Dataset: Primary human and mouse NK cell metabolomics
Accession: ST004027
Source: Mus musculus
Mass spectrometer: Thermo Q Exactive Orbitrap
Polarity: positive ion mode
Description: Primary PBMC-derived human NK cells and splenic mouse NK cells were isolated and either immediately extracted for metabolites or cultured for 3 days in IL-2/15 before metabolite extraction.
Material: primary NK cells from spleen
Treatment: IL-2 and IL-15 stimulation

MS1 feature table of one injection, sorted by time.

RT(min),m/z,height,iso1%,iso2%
11.92,145.170,5.9e3,-,-
11.92,264.180,3.1e3,-,-
11.92,137.071,3.0e3,-,-
11.92,227.175,2.8e3,-,-
11.92,167.143,2.6e3,-,-
11.92,150.076,2.5e3,-,-
11.92,362.217,2.3e3,-,-
11.92,615.260,1.9e3,-,-
11.92,322.186,1.8e3,-,-
11.97,212.206,3.0e3,-,-
11.97,213.185,2.6e3,-,-
12.01,212.081,4.5e3,-,-
12.01,128.107,2.9e3,-,-
12.01,163.075,2.6e3,-,-
12.01,94.046,2.2e3,-,-
12.01,211.096,2.1e3,-,-
12.04,250.128,2.9e3,-,-
12.04,255.232,2.4e3,-,-
12.04,166.123,2.2e3,-,-
12.08,177.149,2.8e3,-,-
12.08,140.118,2.7e3,-,-
12.08,141.113,2.5e3,-,-
12.08,244.133,2.4e3,-,-
12.08,162.076,1.7e3,-,-
12.12,710.220,3.1e3,-,-
12.12,280.175,2.4e3,-,-
12.16,246.181,7.7e3,-,-
12.20,172.170,3.6e3,-,-
12.25,121.101,2.8e3,-,-
12.25,236.149,2.1e3,-,-
12.25,234.170,1.7e3,-,-
12.28,131.107,3.7e3,-,-
12.28,136.105,3.0e3,-,-
12.28,162.128,2.6e3,-,-
12.28,260.222,2.0e3,-,-
12.28,211.169,2.0e3,-,-
12.33,710.078,4.9e3,-,-
12.33,258.156,3.6e3,-,-
12.33,336.147,2.9e3,-,-
12.33,211.144,2.2e3,-,-
12.33,94.066,2.2e3,-,-
12.33,452.321,2.1e3,-,-
12.37,153.102,2.8e3,-,-
12.37,288.144,2.6e3,-,-
12.41,109.102,3.0e3,-,-
12.41,161.128,2.5e3,-,-
12.45,134.097,3.4e3,-,-
12.45,384.220,2.4e3,-,-
12.45,284.149,2.1e3,-,-
12.45,227.164,1.9e3,-,-
12.49,712.793,2.9e3,-,-
12.49,183.078,2.5e3,-,-
12.49,182.165,2.2e3,-,-
12.49,248.185,2.1e3,-,-
12.53,147.113,1.8e4,-,-
12.53,229.154,3.0e3,-,-
12.53,187.133,2.8e3,-,-
12.53,240.159,2.8e3,-,-
12.53,183.098,2.0e3,-,-
12.57,225.112,3.0e3,-,-
12.57,142.098,2.4e3,-,-
12.57,324.216,2.4e3,-,-
12.57,338.341,2.2e3,-,-
12.57,168.113,2.1e3,-,-
12.61,250.024,3.5e3,-,-
12.61,215.103,3.3e3,-,-
12.61,326.196,3.1e3,-,-
12.61,302.196,3.0e3,-,-
12.61,131.082,2.6e3,-,-
12.61,191.103,2.5e3,-,-
12.61,184.097,2.5e3,-,-
12.61,170.089,2.4e3,-,-
12.61,138.055,1.9e3,-,-
12.65,124.044,3.8e3,-,-
12.65,274.201,3.0e3,-,-
12.69,166.064,8.2e3,-,-
12.69,211.097,2.6e3,-,-
12.69,283.154,2.4e3,-,-
12.69,260.185,2.0e3,-,-
12.73,621.320,4.5e3,-,-
12.73,328.202,3.2e3,-,-
12.73,251.127,2.7e3,-,-
12.73,284.196,2.4e3,-,-
12.73,122.071,2.4e3,-,-
12.73,338.217,2.4e3,-,-
12.73,243.159,2.2e3,-,-
12.77,212.112,3.2e3,-,-
12.77,143.048,2.7e3,-,-
12.77,255.195,2.7e3,-,-
12.77,125.060,2.7e3,-,-
12.77,225.123,2.4e3,-,-
12.77,272.258,2.3e3,-,-
12.77,149.060,2.2e3,-,-
12.77,165.070,2.2e3,-,-
12.81,209.154,3.1e3,-,-
12.81,157.134,2.8e3,-,-
12.81,300.180,2.8e3,-,-
12.81,229.107,2.6e3,-,-
12.81,259.148,2.5e3,-,-
12.81,348.237,2.2e3,-,-
12.81,615.260,2.2e3,-,-
12.81,223.169,1.9e3,-,-
12.85,304.211,2.9e3,-,-
12.89,177.148,2.7e3,-,-
12.89,155.081,2.6e3,-,-
12.89,269.247,2.6e3,-,-
12.89,131.118,2.2e3,-,-
12.93,709.792,3.9e3,-,-
12.93,163.087,2.7e3,-,-
12.93,151.123,2.6e3,-,-
12.93,110.060,2.6e3,-,-
12.97,219.109,1.0e4,-,-
12.97,712.077,5.5e3,-,-
12.97,712.507,4.8e3,-,-
12.97,176.116,4.2e3,-,-
12.97,197.101,3.9e3,-,-
12.97,121.101,3.4e3,-,-
12.97,127.076,3.2e3,-,-
12.97,208.133,2.8e3,-,-
12.97,161.096,2.8e3,-,-
12.97,308.170,2.7e3,-,-
12.97,158.092,2.7e3,-,-
12.97,255.122,2.6e3,-,-
12.97,154.990,2.3e3,-,-
12.97,215.102,2.2e3,-,-
13.01,239.149,4.6e3,-,-
13.01,709.935,4.5e3,-,-
13.01,109.076,2.5e3,-,-
13.01,221.074,2.3e3,-,-
13.01,121.089,2.2e3,-,-
13.01,149.132,2.2e3,-,-
13.01,182.165,1.7e3,-,-
13.05,212.081,6.3e3,-,-
13.05,712.362,3.8e3,-,-
13.05,130.098,3.3e3,-,-
13.05,134.097,3.0e3,-,-
13.05,331.174,2.9e3,-,-
13.05,129.066,2.6e3,-,-
13.05,264.144,2.3e3,-,-
13.05,348.201,2.2e3,-,-
13.05,284.149,2.2e3,-,-
13.08,212.206,3.3e3,-,-
13.08,286.165,3.2e3,-,-
13.08,437.345,2.9e3,-,-
13.08,344.227,2.4e3,-,-
13.08,149.096,2.2e3,-,-
13.12,165.068,6.6e3,-,-
13.12,177.055,3.1e3,-,-
13.17,244.202,3.5e3,-,-
13.17,538.162,3.2e3,-,-
13.17,231.123,2.4e3,-,-
13.17,185.092,2.4e3,-,-
13.17,229.155,2.3e3,-,-
13.17,160.133,2.2e3,-,-
13.17,96.064,2.1e3,-,-
13.21,214.107,3.1e3,-,-
13.21,260.185,3.1e3,-,-
13.21,225.184,2.5e3,-,-
13.21,201.148,2.2e3,-,-
13.21,198.001,1.9e3,-,-
13.25,136.105,2.9e3,-,-
13.25,348.238,2.9e3,-,-
13.25,227.175,2.7e3,-,-
13.25,280.175,2.6e3,-,-
13.29,74.098,8.9e3,-,-
13.29,324.216,3.4e3,-,-
13.29,168.113,3.4e3,-,-
13.29,177.149,2.7e3,-,-
13.29,260.222,2.6e3,-,-
13.29,193.143,2.2e3,-,-
13.33,180.044,5.9e3,-,-
13.33,151.123,2.0e3,-,-
13.37,255.206,4.5e3,-,-
13.37,271.154,3.6e3,-,-
13.37,177.127,3.2e3,-,-
13.37,170.081,3.0e3,-,-
13.37,267.159,2.7e3,-,-
13.37,135.117,2.0e3,-,-
13.41,227.164,2.2e3,-,-
13.45,204.159,2.2e3,-,-
13.45,94.046,2.1e3,-,-
13.45,269.138,2.0e3,-,-
13.49,287.221,3.0e3,-,-
13.49,167.143,2.9e3,-,-
13.49,243.134,2.8e3,-,-
13.49,283.165,2.1e3,-,-
13.53,153.102,2.9e3,-,-
13.53,131.082,2.4e3,-,-
13.53,169.159,2.2e3,-,-
13.53,186.222,2.1e3,-,-
13.57,364.232,4.8e3,-,-
13.57,362.217,2.5e3,-,-
13.57,161.128,2.2e3,-,-
13.57,211.108,2.2e3,-,-
13.61,336.180,3.5e3,-,-
13.61,353.207,2.6e3,-,-
13.61,211.096,2.4e3,-,-
13.65,264.180,3.8e3,-,-
13.65,132.066,2.6e3,-,-
13.65,179.118,2.4e3,-,-
13.65,241.180,2.3e3,-,-
13.65,328.201,1.9e3,-,-
13.69,125.060,2.8e3,-,-
13.69,316.211,2.6e3,-,-
13.69,183.098,2.5e3,-,-
13.69,320.170,2.0e3,-,-
13.69,242.175,1.8e3,-,-
13.74,284.196,2.4e3,-,-
13.77,117.091,3.2e3,-,-
13.77,228.196,2.4e3,-,-
13.82,209.129,2.9e3,-,-
13.82,155.081,2.5e3,-,-
13.82,212.207,2.2e3,-,-
13.82,170.089,1.9e3,-,-
13.85,261.159,3.0e3,-,-
13.85,141.113,2.2e3,-,-
13.90,135.080,2.6e3,-,-
13.90,203.128,2.4e3,-,-
13.90,149.060,2.4e3,-,-
13.90,192.123,2.1e3,-,-
13.93,143.118,3.4e3,-,-
13.93,212.111,3.0e3,-,-
13.93,134.096,2.8e3,-,-
13.93,208.133,2.8e3,-,-
13.97,712.363,4.3e3,-,-
13.97,384.220,3.5e3,-,-
13.97,222.149,2.9e3,-,-
13.97,244.202,2.9e3,-,-
13.97,184.097,2.6e3,-,-
13.97,295.190,2.5e3,-,-
13.97,127.112,2.5e3,-,-
13.97,331.174,2.3e3,-,-
14.01,196.097,3.6e3,-,-
14.01,183.078,2.4e3,-,-
14.01,165.070,2.1e3,-,-
14.01,88.040,1.9e3,-,-
14.05,177.149,2.8e3,-,-
14.05,308.170,2.7e3,-,-
14.05,163.112,2.2e3,-,-
14.05,161.096,2.1e3,-,-
14.09,129.102,3.3e3,-,-
14.09,135.117,2.8e3,-,-
14.09,201.148,2.6e3,-,-
14.09,95.086,2.3e3,-,-
14.09,106.972,2.3e3,-,-
14.09,280.175,2.2e3,-,-
14.13,270.148,4.3e3,-,-
14.13,225.185,3.1e3,-,-
14.13,196.170,3.1e3,-,-
14.13,193.143,3.0e3,-,-
14.13,336.147,2.8e3,-,-
14.13,116.082,2.5e3,-,-
14.13,143.048,2.0e3,-,-
14.18,236.073,4.0e3,-,-
14.18,227.175,2.7e3,-,-
14.18,284.149,2.1e3,-,-
14.18,322.222,2.1e3,-,-
14.18,133.101,2.0e3,-,-
14.21,172.976,3.3e3,-,-
14.21,80.021,3.2e3,-,-
14.21,213.185,2.9e3,-,-
14.21,162.128,2.8e3,-,-
14.21,142.097,2.6e3,-,-
14.21,328.202,2.4e3,-,-
14.21,183.098,2.2e3,-,-
14.25,243.134,2.0e3,-,-
14.29,290.159,4.3e3,-,-
14.29,359.205,2.6e3,-,-
14.33,165.127,3.0e3,-,-
14.33,260.185,2.7e3,-,-
14.33,229.154,2.7e3,-,-
14.33,158.096,2.6e3,-,-
14.37,190.090,2.7e3,-,-
14.37,225.196,2.6e3,-,-
14.37,258.206,2.6e3,-,-
14.37,147.113,1.9e3,-,-
14.41,332.206,3.7e3,-,-
14.41,170.081,2.9e3,-,-
14.41,141.113,2.2e3,-,-
14.45,121.101,3.3e3,-,-
14.45,142.052,2.4e3,-,-
14.45,168.113,2.1e3,-,-
14.48,253.143,5.0e3,-,-
14.48,197.128,3.7e3,-,-
14.48,187.133,3.2e3,-,-
14.48,209.165,2.9e3,-,-
14.48,163.112,2.6e3,-,-
14.48,275.148,2.4e3,-,-
14.48,342.217,2.2e3,-,-
14.48,290.269,2.1e3,-,-
14.52,264.180,3.5e3,-,-
14.52,346.222,3.5e3,-,-
14.52,336.180,3.3e3,-,-
14.52,155.081,3.3e3,-,-
14.52,140.986,2.3e3,-,-
14.52,354.212,2.1e3,-,-
14.57,209.117,3.4e3,-,-
14.57,222.149,2.8e3,-,-
14.57,127.112,2.4e3,-,-
14.57,163.075,2.3e3,-,-
14.57,283.165,2.2e3,-,-
14.61,244.202,3.0e3,-,-
14.61,145.097,2.5e3,-,-
14.61,131.082,2.4e3,-,-
14.61,151.123,2.3e3,-,-
14.65,429.278,3.6e3,-,-
14.65,300.180,3.0e3,-,-
14.65,272.258,2.9e3,-,-
14.65,211.144,2.5e3,-,-
14.65,211.096,2.4e3,-,-
14.69,401.247,3.0e3,-,-
14.69,226.107,2.9e3,-,-
14.69,362.217,2.5e3,-,-
14.69,276.196,2.0e3,-,-
14.69,336.147,1.9e3,-,-
14.69,138.055,1.8e3,-,-
14.73,227.175,3.0e3,-,-
14.73,284.149,2.6e3,-,-
14.73,212.115,2.4e3,-,-
14.73,198.124,2.0e3,-,-
14.77,153.127,3.1e3,-,-
14.77,94.046,2.7e3,-,-
14.77,244.133,2.4e3,-,-
14.77,578.273,2.2e3,-,-
14.81,338.217,3.6e3,-,-
14.81,316.212,2.9e3,-,-
14.81,288.144,2.7e3,-,-
14.81,260.222,2.3e3,-,-
14.81,212.033,2.3e3,-,-
14.84,157.134,2.9e3,-,-
14.84,220.154,2.5e3,-,-
14.84,437.345,2.2e3,-,-
14.84,171.109,2.0e3,-,-
14.89,250.024,6.8e3,-,-
14.89,255.232,3.2e3,-,-
14.89,243.159,2.9e3,-,-
14.89,185.092,2.2e3,-,-
14.92,149.133,2.3e3,-,-
14.92,163.087,2.3e3,-,-
14.96,212.112,4.5e3,-,-
14.96,258.206,2.9e3,-,-
14.96,286.165,2.8e3,-,-
14.96,163.112,2.4e3,-,-
14.96,169.159,2.1e3,-,-
14.96,94.066,1.9e3,-,-
15.01,132.066,2.9e3,-,-
15.01,166.123,2.3e3,-,-
15.01,115.087,2.2e3,-,-
15.05,251.128,3.3e3,-,-
15.05,229.155,2.7e3,-,-
15.05,384.220,2.2e3,-,-
15.05,209.158,1.8e3,-,-
15.09,177.055,2.9e3,-,-
15.09,147.102,2.5e3,-,-
15.09,250.128,2.5e3,-,-
15.09,248.185,2.4e3,-,-
15.13,331.174,3.2e3,-,-
15.17,222.149,3.7e3,-,-
15.17,300.201,3.4e3,-,-
15.17,165.070,2.7e3,-,-
15.17,284.196,2.7e3,-,-
15.17,255.195,2.6e3,-,-
15.17,211.108,2.4e3,-,-
15.17,145.097,2.3e3,-,-
15.21,208.133,3.1e3,-,-
15.21,308.170,2.9e3,-,-
15.21,326.196,2.8e3,-,-
15.21,243.159,2.3e3,-,-
15.21,160.133,2.2e3,-,-
15.21,276.161,1.9e3,-,-
15.25,258.156,4.5e3,-,-
15.25,82.014,3.8e3,-,-
15.25,133.101,1.8e3,-,-
15.29,209.154,3.2e3,-,-
15.29,229.107,3.2e3,-,-
15.29,244.190,2.7e3,-,-
15.29,135.080,2.6e3,-,-
15.29,210.197,2.5e3,-,-
15.29,211.169,2.0e3,-,-
15.29,225.185,2.0e3,-,-
15.33,182.118,3.7e3,-,-
15.33,209.165,3.1e3,-,-
15.33,209.129,2.9e3,-,-
15.33,264.144,2.5e3,-,-
15.33,378.212,2.3e3,-,-
15.37,271.154,4.1e3,-,-
15.37,277.154,3.3e3,-,-
15.37,95.086,2.5e3,-,-
15.37,294.154,2.2e3,-,-
15.37,170.089,1.9e3,-,-
15.41,223.133,3.1e3,-,-
15.41,154.990,3.1e3,-,-
15.41,151.123,2.8e3,-,-
15.41,165.071,2.5e3,-,-
15.41,129.066,2.5e3,-,-
15.41,143.070,2.4e3,-,-
15.41,211.144,2.1e3,-,-
15.41,330.191,2.1e3,-,-
15.45,212.081,5.8e3,-,-
15.45,146.165,4.2e3,-,-
